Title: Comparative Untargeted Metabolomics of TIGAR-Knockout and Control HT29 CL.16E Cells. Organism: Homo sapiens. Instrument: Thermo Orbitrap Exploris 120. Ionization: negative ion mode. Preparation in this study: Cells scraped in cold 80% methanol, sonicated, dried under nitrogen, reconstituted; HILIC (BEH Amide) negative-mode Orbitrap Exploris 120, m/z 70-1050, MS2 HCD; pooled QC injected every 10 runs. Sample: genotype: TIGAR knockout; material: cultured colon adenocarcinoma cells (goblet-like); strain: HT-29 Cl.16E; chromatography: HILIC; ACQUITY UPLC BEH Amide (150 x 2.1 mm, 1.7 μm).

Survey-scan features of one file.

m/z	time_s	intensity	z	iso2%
119.017	4	3.3e6	-	-
182.967	9	6.2e5	-	-
202.079	10	7.8e5	-	-
76.970	14	4.7e6	-	-
119.017	17	3.0e6	-	-
76.970	18	5.0e6	-	-
112.961	18	1.3e6	-	-
184.938	19	5.5e5	-	-
119.017	20	3.0e6	-	-
160.911	23	1.4e6	-	-
119.017	26	3.0e6	-	-
112.961	30	1.2e6	-	-
119.017	31	3.1e6	-	-
85.029	31	5.7e5	-	-
160.911	31	1.4e6	-	-
547.262	33	1.1e6	1	12
274.125	33	6.5e5	2	-
287.143	33	5.6e5	2	-
112.961	33	1.2e6	-	-
281.060	33	7.9e5	2	-
272.119	33	6.8e5	2	-
259.112	33	5.9e5	2	-
448.183	33	5.9e5	2	-
488.004	34	1.8e6	1	-
243.498	34	1.2e6	2	-
234.064	34	5.5e5	-	-
76.970	34	4.6e6	-	-
523.185	34	6.2e5	-	-
433.140	35	4.3e6	1	4
98.949	35	3.5e6	-	-
666.060	35	2.9e6	1	9
489.277	35	5.8e6	1	7
317.139	35	1.1e6	-	-
105.989	35	2.4e6	-	-
100.946	35	2.2e6	-	-
112.961	35	1.3e6	-	-
349.241	35	1.3e6	-	-
87.003	35	8.6e5	-	-
478.200	35	8.4e5	-	-
231.992	35	6.6e5	-	-
518.268	35	5.6e5	-	-
493.372	35	5.2e5	-	-
217.977	35	5.1e5	-	-
421.226	36	4.6e6	1	-
947.572	36	3.0e6	1	20
305.141	36	1.3e6	-	-
559.335	36	1.2e6	-	-
534.263	36	1.2e6	-	-
381.246	36	1.2e6	-	-
557.265	36	1.0e6	-	-
96.960	36	1.0e6	-	-
347.225	36	8.9e5	-	-
462.205	36	8.8e5	-	-
430.060	36	8.0e5	-	-
463.288	36	7.2e5	-	-
382.250	36	5.2e5	-	-
767.469	36	5.0e5	-	-
337.206	36	6.0e6	1	19
665.355	36	4.1e6	-	-
381.231	36	3.3e6	1	-
661.439	36	3.1e6	1	-
266.148	36	2.8e6	-	-
172.991	36	2.7e6	-	-
190.885	36	2.5e6	-	-
332.174	36	2.4e6	-	-
739.438	36	2.0e6	1	-
531.303	36	2.0e6	-	-
367.231	36	1.7e6	-	-
813.490	36	1.4e6	1	-
605.355	36	1.3e6	-	-
535.283	36	1.3e6	-	-
731.460	36	1.2e6	1	-
423.278	36	1.1e6	-	-
457.250	36	9.7e5	1	-
430.024	36	9.7e5	-	-
573.208	36	8.7e5	-	-
279.164	36	8.5e5	-	-
197.020	36	8.2e5	-	-
237.117	36	7.8e5	-	-
79.957	36	7.7e5	-	-
294.065	36	7.6e5	-	-
96.959	36	7.3e5	-	-
679.371	36	7.2e5	-	-
234.984	36	6.8e5	-	-
459.230	36	6.8e5	-	-
188.986	36	6.2e5	-	-
409.263	36	5.8e5	-	-
395.262	36	5.3e5	-	-
118.321	36	4.8e5	-	-
187.007	36	4.9e6	-	-
203.087	36	3.8e6	-	-
397.226	36	3.5e6	1	-
328.183	36	2.4e6	-	-
591.339	36	1.8e6	1	-
799.475	36	1.7e6	1	-
425.257	36	1.5e6	-	-
226.018	36	5.1e5	-	-
353.215	36	3.7e6	1	-
665.392	36	2.7e6	1	-
183.005	36	2.5e6	-	-
385.038	36	2.1e6	-	-
118.993	36	1.9e6	-	-
182.009	36	1.2e6	-	-
162.982	36	1.1e6	-	-
367.215	36	9.8e5	-	-
679.407	36	8.6e5	-	-
433.215	36	8.3e5	-	-
209.085	36	8.3e5	-	-
77.792	36	6.8e5	-	-
81.296	36	6.7e5	-	-
687.373	36	4.8e5	-	-
637.360	37	4.1e6	1	-
337.184	37	2.5e6	-	-
623.344	37	1.9e6	1	-
481.299	37	1.8e6	1	-
666.358	37	1.8e6	-	-
283.111	37	1.5e6	-	-
403.194	37	1.5e6	-	-
277.145	37	1.1e6	-	-
365.139	37	9.9e5	-	-
577.324	37	8.5e5	-	-
485.280	37	7.5e5	-	-
431.226	37	7.2e5	-	-
379.192	37	6.1e5	-	-
183.009	37	5.7e5	-	-
599.306	37	5.6e5	-	-
613.321	37	5.1e5	-	-
410.161	37	4.9e5	-	-
276.111	37	4.8e5	-	-
323.169	37	4.5e6	1	23
309.153	37	3.4e6	1	16
651.376	37	3.2e6	1	-
283.137	37	2.8e6	-	-
183.012	37	2.7e6	-	-
785.459	37	1.7e6	1	-
249.150	37	1.7e6	-	-
651.340	37	1.5e6	1	-
475.262	37	1.4e6	-	-
441.252	37	1.4e6	-	-
351.161	37	1.2e6	-	-
659.342	37	1.1e6	-	-
609.329	37	9.4e5	-	-
439.189	37	7.3e5	-	-
197.028	37	6.0e5	-	-
281.122	37	5.8e5	-	-
279.127	37	5.7e5	-	-
253.810	37	5.3e5	-	-
318.158	37	5.1e5	-	-
423.182	37	5.0e5	-	-
203.002	37	5.0e5	-	-
645.327	37	4.9e5	-	-
461.029	37	2.7e6	1	-
269.122	37	1.9e6	-	-
295.137	37	1.8e6	-	-
251.096	37	1.3e6	-	-
213.964	37	1.3e6	-	-
332.676	37	1.2e6	-	-
365.176	37	1.2e6	-	-
673.358	37	8.3e5	-	-
79.957	37	7.1e5	-	-
409.166	37	7.1e5	-	-
389.179	37	5.3e5	-	-
255.088	37	4.7e6	2	-
82.954	37	3.1e6	-	-
380.713	37	3.1e6	-	-
188.905	37	1.6e6	-	-
236.096	37	1.0e6	-	-
385.075	37	7.8e5	-	-
213.012	37	6.1e5	-	-
281.143	37	5.7e5	-	-
277.018	37	5.7e5	-	-
112.986	38	4.8e6	-	-
84.951	38	2.8e6	-	-
275.169	38	1.4e6	-	-
653.301	38	1.2e6	1	-
511.183	38	1.2e6	1	-
321.174	38	1.0e6	-	-
369.043	38	9.8e5	-	-
228.045	38	9.5e5	-	-
303.200	38	9.2e5	-	-
234.064	38	8.6e5	-	-
255.106	38	6.0e5	-	-
256.236	38	5.1e5	-	-
184.002	38	4.8e5	-	-
249.078	38	4.1e6	2	-
226.830	38	2.9e6	-	-
181.051	38	1.9e6	-	-
341.179	38	7.0e5	-	-
243.056	38	5.6e5	-	-
241.072	38	6.0e6	2	-
242.013	38	2.3e6	1	-
162.958	38	2.0e6	-	-
262.096	38	1.3e6	-	-
327.164	38	6.1e5	-	-
226.029	38	5.9e5	-	-
247.072	38	5.3e5	-	-
397.038	38	5.0e5	-	-
525.198	38	4.9e5	-	-
535.123	38	4.8e5	-	-
865.502	38	3.8e6	1	25
